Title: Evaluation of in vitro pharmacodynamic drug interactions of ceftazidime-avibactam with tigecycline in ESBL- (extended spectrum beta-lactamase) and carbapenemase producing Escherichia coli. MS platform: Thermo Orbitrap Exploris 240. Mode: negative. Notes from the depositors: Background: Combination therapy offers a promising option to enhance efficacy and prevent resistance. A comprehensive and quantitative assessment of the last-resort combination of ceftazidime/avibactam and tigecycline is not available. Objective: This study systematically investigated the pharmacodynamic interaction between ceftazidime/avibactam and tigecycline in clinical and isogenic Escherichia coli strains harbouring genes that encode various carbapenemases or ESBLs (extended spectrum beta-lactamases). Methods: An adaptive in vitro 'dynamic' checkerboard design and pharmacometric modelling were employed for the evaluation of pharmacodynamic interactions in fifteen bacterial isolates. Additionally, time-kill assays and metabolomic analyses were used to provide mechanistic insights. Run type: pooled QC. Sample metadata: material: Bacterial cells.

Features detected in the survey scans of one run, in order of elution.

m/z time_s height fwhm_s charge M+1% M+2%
375.015 540 2.3e5 6 - - -
440.998 540 1.5e5 11 - - -
523.001 540 1.4e5 7 - - -
381.010 541 2.4e5 28 - - -
545.016 541 2.4e5 8 - - -
574.993 541 2.2e5 16 - - -
469.171 541 2.1e5 4 - - -
850.526 541 1.4e5 6 - - -
223.013 541 4.6e5 4 - - -
826.019 541 2.2e5 4 - - -
172.958 541 2.1e5 8 - - -
177.025 541 1.4e5 6 - - -
390.001 542 3.1e5 19 - - -
142.023 542 3.0e5 6 - - -
731.012 542 2.9e5 8 - - -
141.043 542 1.9e5 4 - - -
307.998 542 1.5e5 8 - - -
486.007 542 1.4e5 8 - - -
610.988 542 1.2e5 8 - - -
127.997 542 1.1e5 4 - - -
567.006 542 6.8e5 16 - - -
196.994 542 3.9e5 8 - - -
345.016 542 2.8e5 19 - - -
821.002 542 1.5e5 6 - - -
119.035 542 1.0e5 7 - - -
405.087 543 3.3e5 7 - - -
749.032 543 1.6e5 6 - - -
387.133 544 2.4e5 4 - - -
143.024 544 1.5e5 6 - - -
141.062 544 1.4e5 4 - - -
154.058 544 1.4e5 7 - - -
122.065 544 1.2e6 3 - - -
323.084 544 3.1e5 6 - - -
487.090 544 2.7e5 5 - - -
656.996 544 2.6e5 14 - - -
141.024 544 2.2e5 10 - - -
305.038 544 1.9e5 4 - - -
119.073 544 1.5e5 37 - - -
813.015 544 1.2e5 5 - - -
223.067 544 9.2e4 6 - - -
445.989 544 8.5e4 6 - - -
143.992 545 1.1e6 19 - - -
241.081 545 1.0e6 6 1 9 -
159.078 545 1.0e6 6 - - -
320.997 545 4.5e5 25 - - -
569.093 545 1.7e5 4 - - -
487.001 545 9.2e4 5 - - -
130.087 545 9.1e4 26 - - -
611.040 545 8.3e4 9 - - -
366.035 545 8.2e4 6 - - -
61.988 546 1.6e6 13 - - -
403.001 546 9.0e5 24 1 14 -
244.055 546 2.1e5 3 - - -
304.131 546 1.6e5 4 - - -
263.013 546 1.3e5 10 - - -
627.018 546 1.2e5 9 - - -
481.983 546 8.5e4 7 - - -
533.083 546 1.1e5 7 - - -
686.017 546 7.0e4 4 - - -
111.020 547 1.5e5 151 - - -
121.061 547 2.4e5 4 - - -
367.071 547 1.0e5 10 - - -
369.078 547 9.7e4 9 - - -
317.977 547 7.6e4 7 - - -
155.033 547 7.2e4 11 - - -
614.083 548 5.2e5 9 1 17 -
263.105 548 2.2e5 5 - - -
354.058 548 1.2e5 8 - - -
518.064 548 1.1e5 9 - - -
282.057 548 9.6e4 6 - - -
431.125 548 8.7e4 7 - - -
528.066 548 8.4e4 9 - - -
860.091 548 7.3e4 7 - - -
286.071 549 1.2e6 9 - - -
532.080 549 8.9e5 9 - - -
696.085 549 3.4e5 7 - - -
778.088 549 1.9e5 8 - - -
436.062 549 1.4e5 13 - - -
446.063 549 1.0e5 9 - - -
600.067 549 8.9e4 9 - - -
595.130 549 7.0e4 5 - - -
368.074 549 1.5e6 8 - - -
267.118 549 1.4e6 6 - - -
450.077 549 1.3e6 9 1 10 -
141.040 549 6.1e5 17 - - -
200.054 549 3.8e5 10 - - -
118.051 549 3.4e5 12 - - -
76.032 549 2.7e5 11 - - -
180.023 549 1.3e5 9 - - -
605.004 549 7.2e4 4 - - -
466.051 549 7.0e4 8 - - -
207.042 550 1.8e6 10 - - -
203.064 550 3.6e5 10 - - -
266.115 550 1.7e5 8 - - -
203.029 550 1.2e5 11 - - -
364.061 550 9.6e4 9 - - -
190.052 551 2.5e5 19 - - -
299.006 551 2.3e5 41 1 13 -
206.039 551 1.1e5 7 - - -
513.127 551 9.8e4 6 - - -
121.061 552 2.5e5 9 - - -
137.105 552 2.4e5 203 - - -
82.003 552 7.7e4 3 - - -
61.988 553 1.6e6 4 - - -
121.089 553 1.7e5 126 - - -
234.976 554 1.1e5 66 - - -
269.212 555 1.5e5 158 - - -
294.179 555 1.1e5 18 - - -
266.074 555 1.1e5 12 - - -
119.017 555 6.4e5 35 - - -
258.182 555 2.3e5 6 - - -
253.145 555 9.7e4 10 - - -
86.000 555 7.6e4 13 - - -
76.032 556 1.7e5 8 - - -
85.030 557 3.2e5 5 - - -
352.214 557 2.0e5 22 1 28 -
203.023 557 1.5e5 38 - - -
688.492 557 1.4e5 16 - - -
222.034 557 1.3e5 14 - - -
448.150 557 8.2e4 8 - - -
303.034 557 1.5e5 11 - - -
251.059 557 8.2e4 8 - - -
453.126 557 7.7e4 8 - - -
307.068 558 3.1e5 8 - - -
222.030 558 2.3e5 14 1 10 -
223.027 558 1.7e5 23 - - -
367.089 558 1.6e5 11 1 14 -
221.155 558 1.1e5 16 - - -
167.033 558 1.1e5 4 - - -
61.018 559 2.1e6 3 - - -
61.988 559 1.9e6 9 - - -
143.992 559 7.7e5 19 - - -
85.030 559 4.0e5 6 - - -
323.045 560 2.8e5 13 - - -
202.026 560 1.3e5 13 - - -
235.122 560 8.8e4 22 - - -
493.085 560 8.2e4 10 - - -
375.179 561 1.1e5 19 - - -
156.991 562 8.0e5 19 - - -
146.966 564 8.0e5 6 - - -
179.038 564 4.4e5 28 - - -
170.092 564 1.7e5 195 - - -
425.059 564 8.8e4 10 1 25 -
141.014 564 4.8e5 13 - - -
140.995 564 2.9e5 9 - - -
141.040 564 2.8e5 4 - - -
158.989 564 7.0e4 64 - - -
61.018 565 2.1e6 4 - - -
85.030 566 1.4e5 7 - - -
142.021 569 1.4e6 3 1 2 -
73.030 569 3.9e5 38 - - -
134.047 569 1.1e5 90 - - -
83.025 569 4.8e5 17 - - -
274.068 569 7.3e4 8 - - -
169.056 569 7.1e4 11 - - -
141.040 570 1.9e5 6 - - -
129.976 570 1.5e5 18 - - -
83.025 571 5.1e5 5 - - -
156.991 572 8.6e5 121 - - -
141.021 575 2.4e5 11 - - -
141.041 575 1.3e5 4 - - -
61.018 577 2.1e6 4 - - -
187.098 579 7.3e4 9 - - -
86.000 580 8.5e4 125 - - -
201.026 581 9.3e5 141 - - -
73.030 582 3.8e5 5 - - -
61.018 583 2.0e6 5 - - -
142.020 583 9.2e5 18 - - -
141.040 584 1.2e5 20 - - -
61.018 586 2.0e6 2 - - -
77.029 586 1.3e6 3 - - -
132.868 586 2.6e5 19 - - -
134.866 586 9.3e4 102 - - -
83.025 587 5.3e5 6 1 4 -
162.006 587 2.1e5 6 - - -
455.098 587 8.5e4 8 - - -
323.038 587 7.4e4 6 - - -
77.029 587 1.8e6 3 - - -
159.032 587 3.8e5 7 - - -
74.025 587 3.0e5 8 1 5 -
172.958 588 2.7e5 109 - - -
122.065 588 2.6e5 14 - - -
83.025 589 5.1e5 13 - - -
132.868 589 2.6e5 3 - - -
320.048 589 1.2e5 17 - - -
388.074 589 8.8e4 19 1 17 9
89.024 589 3.7e5 9 1 4 -
121.944 589 7.4e4 37 - - -
61.018 590 2.0e6 4 - - -
119.947 590 2.1e5 37 - - -
140.995 591 9.1e4 3 - - -
293.029 592 9.5e4 22 - - -
230.040 592 5.5e5 8 - - -
73.030 592 3.7e5 4 - - -
132.868 592 2.7e5 4 - - -
145.062 593 1.0e6 8 1 5 -
227.065 593 3.1e5 8 1 7 -
146.968 593 1.3e5 4 - - -
180.924 593 1.0e5 51 - - -
61.018 594 2.1e6 5 - - -
179.056 594 2.4e5 16 1 7 -
132.868 596 2.8e5 5 - - -
136.863 596 7.9e4 24 - - -
61.018 596 2.1e6 5 - - -
141.014 597 1.3e5 14 - - -
73.030 598 3.8e5 8 - - -
134.865 598 1.6e5 100 - - -
132.868 599 3.1e5 7 - - -
91.030 599 7.1e4 26 - - -
61.018 599 2.0e6 3 - - -
125.043 599 3.7e5 7 1 6 -
83.025 600 4.0e5 6 - - -
73.030 601 3.8e5 5 - - -
284.137 601 1.6e5 7 1 13 -
130.992 601 1.4e5 7 - - -
203.023 603 1.2e5 98 - - -
242.086 603 1.2e5 41 - - -
77.029 605 2.9e5 2 - - -
83.025 606 3.8e5 4 - - -
250.982 606 1.2e5 90 - - -
60.017 606 7.7e4 4 - - -
141.041 606 7.1e4 13 - - -
784.149 607 7.1e4 6 1 35 -
159.079 608 7.5e4 19 - - -
251.077 609 1.6e5 6 1 13 -
245.060 609 4.8e5 21 - - -
83.025 609 3.5e5 8 - - -
282.008 609 9.6e4 8 - - -
61.018 610 2.0e6 8 - - -
239.074 610 8.6e5 6 - - -
190.046 610 7.7e5 9 - - -
77.029 610 5.9e5 9 - - -
166.001 610 1.7e5 10 - - -
154.062 610 1.3e5 19 1 11 -
107.039 610 9.7e4 8 - - -
104.035 610 8.1e4 6 - - -
89.024 611 3.4e5 10 - - -
291.114 611 1.8e5 8 - - -
179.038 611 1.3e5 15 - - -
354.052 611 7.9e4 11 - - -
272.049 611 8.3e4 9 - - -
278.001 612 9.5e4 36 - - -
61.018 614 2.1e6 2 - - -
127.001 615 5.7e5 39 - - -
259.130 615 1.2e5 6 1 18 -
61.018 616 2.1e6 3 - - -
142.020 616 4.3e5 19 1 2 -
89.024 616 3.5e5 8 - - -
65.015 616 1.6e5 78 - - -
321.050 618 1.7e5 8 1 13 -
61.018 620 2.0e6 6 - - -
235.974 620 1.5e5 126 - - -
232.925 620 8.5e4 104 - - -
73.030 622 3.3e5 2 - - -
61.018 624 2.1e6 3 - - -
73.030 625 3.9e5 5 - - -
61.018 626 2.1e6 6 - - -
377.092 626 1.1e5 66 - - -
237.062 628 9.9e4 25 - - -
136.863 628 7.5e4 15 - - -
131.035 629 3.1e5 6 1 5 -
132.868 629 2.9e5 19 - - -
65.015 629 1.5e5 5 - - -
259.130 629 1.3e5 6 1 13 -
256.131 630 4.9e5 7 1 12 -
73.030 630 3.8e5 5 - - -
132.868 631 2.5e5 3 - - -
61.018 633 2.0e6 3 - - -
179.038 633 1.3e5 27 1 9 -
61.018 634 2.0e6 9 - - -
65.015 634 1.6e5 19 - - -
132.868 636 2.3e5 3 - - -
73.030 637 4.0e5 9 - - -
91.030 637 7.0e4 57 - - -
132.868 638 2.6e5 5 - - -
61.018 639 2.0e6 8 - - -
245.114 639 1.1e5 6 1 14 -
134.895 645 2.9e5 16 - - -
179.038 646 1.3e5 7 - - -
330.061 646 1.0e5 9 - - -
61.018 648 2.0e6 4 - - -
131.035 648 3.1e5 7 - - -
243.028 650 7.2e4 8 - - -
61.018 653 2.0e6 6 - - -
127.001 653 3.7e5 9 - - -
217.003 653 8.7e5 203 - - -
83.025 654 3.2e5 33 - - -
125.901 655 7.4e4 110 - - -
410.564 656 2.4e5 6 2 28 -
61.018 656 2.0e6 4 - - -
131.035 658 3.9e5 8 - - -
179.038 658 1.5e5 24 - - -
245.115 658 6.3e5 6 1 11 -
155.002 658 4.2e5 103 - - -
61.018 659 2.0e6 3 - - -
288.120 659 4.7e5 7 1 13 -
146.966 661 2.1e6 3 - - -
249.055 661 5.5e5 7 1 10 5
276.023 661 3.6e5 79 - - -
132.868 661 2.7e5 7 - - -
271.037 661 8.9e4 7 1 9 -
61.018 663 2.0e6 3 - - -
134.895 663 4.8e5 4 - - -
132.868 663 2.8e5 12 - - -
61.018 664 1.9e6 4 - - -
83.025 666 3.1e5 8 - - -
73.030 666 4.2e5 7 - - -
116.929 668 4.3e5 39 - - -
278.019 668 1.4e5 75 - - -
155.002 668 4.2e5 5 - - -
131.035 672 2.6e5 2 - - -
208.935 672 1.4e5 71 - - -
268.086 673 8.5e4 6 - - -
350.041 674 7.4e4 12 - - -
134.895 674 1.2e6 12 - - -
131.035 674 2.5e5 22 - - -
635.142 675 2.9e5 7 1 23 7
179.038 675 1.5e5 7 - - -
328.059 676 1.2e6 9 1 10 4
406.002 676 5.4e5 4 1 12 8
653.139 676 5.0e5 5 1 25 6
675.121 676 1.7e5 6 1 20 -
657.124 676 1.2e5 8 1 26 -
76.520 676 1.0e5 6 - - -
410.062 676 1.0e5 12 1 21 -
444.033 676 9.0e4 10 - - -
307.074 676 4.1e5 6 - - -
272.089 676 3.8e5 6 1 11 -
344.033 676 3.3e5 9 1 12 17
428.059 676 3.1e5 9 1 13 -
613.160 676 3.0e5 4 1 25 6
187.025 676 1.5e5 4 - - -
288.066 676 1.3e5 4 1 14 -
332.147 676 1.3e5 4 - - -
347.053 676 9.8e4 7 - - -
325.991 676 8.3e4 4 - - -
356.172 676 7.4e4 10 - - -
245.114 677 1.3e6 5 1 11 1
155.002 677 5.7e5 29 - - -
697.103 677 8.7e4 7 - - -
693.118 677 7.9e4 6 - - -
83.025 678 4.2e5 68 - - -
106.041 678 2.6e5 2 - - -
256.130 678 7.2e4 6 - - -
309.109 678 1.0e5 5 - - -
167.878 679 6.9e5 3 - - -
158.912 680 2.7e5 4 - - -
160.912 680 2.6e5 4 - - -
123.902 680 1.7e5 247 - - -
110.985 680 1.0e5 11 - - -
169.877 681 6.4e5 5 - - -
116.929 681 5.3e5 11 - - -
169.875 681 2.3e5 6 - - -
171.874 681 2.0e5 5 - - -
250.982 681 8.7e4 7 - - -
146.966 681 9.7e5 5 - - -
208.935 681 1.5e5 6 - - -
272.883 682 1.3e5 7 - - -
245.060 682 9.4e4 4 - - -
235.954 682 7.6e4 7 - - -
146.046 683 1.6e6 2 - - -
231.024 684 2.6e5 4 - - -
236.040 684 1.1e5 4 - - -
178.843 684 1.0e5 30 - - -
73.568 684 9.6e4 3 - - -
176.844 685 9.5e4 31 - - -
132.900 685 9.3e4 7 - - -
200.987 685 8.9e4 4 - - -
61.018 686 2.2e6 3 - - -
134.895 686 1.6e6 16 - - -
194.997 686 2.5e5 4 - - -
406.002 686 1.3e5 6 1 17 -
177.041 686 7.9e4 6 - - -
662.603 687 2.8e5 5 - - -
73.568 687 2.5e5 4 - - -
744.105 687 1.6e5 7 1 35 -
698.078 687 7.5e4 6 - - -
760.078 687 7.0e4 6 - - -
147.050 687 8.1e5 2 - - -
158.939 687 3.8e5 80 - - -
89.024 687 3.5e5 82 - - -
179.038 687 1.6e5 25 - - -
404.553 687 7.8e4 4 - - -
102.056 688 4.1e5 4 - - -
306.040 688 1.3e5 8 - - -
831.137 689 1.4e5 7 1 28 -
146.042 689 1.3e5 6 - - -
146.021 689 1.1e5 3 - - -
809.154 689 2.6e5 6 1 29 -
165.960 689 1.8e5 7 - - -
735.110 689 1.1e5 5 2 75 -
814.171 689 9.7e4 6 1 26 -
133.992 689 9.1e4 17 - - -
746.101 689 8.4e4 5 2 59 -
251.988 689 7.5e4 7 - - -
232.977 689 7.1e4 6 - - -
61.018 690 2.2e6 14 - - -
183.971 690 1.3e6 8 - - -
245.971 690 1.3e6 8 1 5 3
128.035 690 1.2e6 5 1 6 -
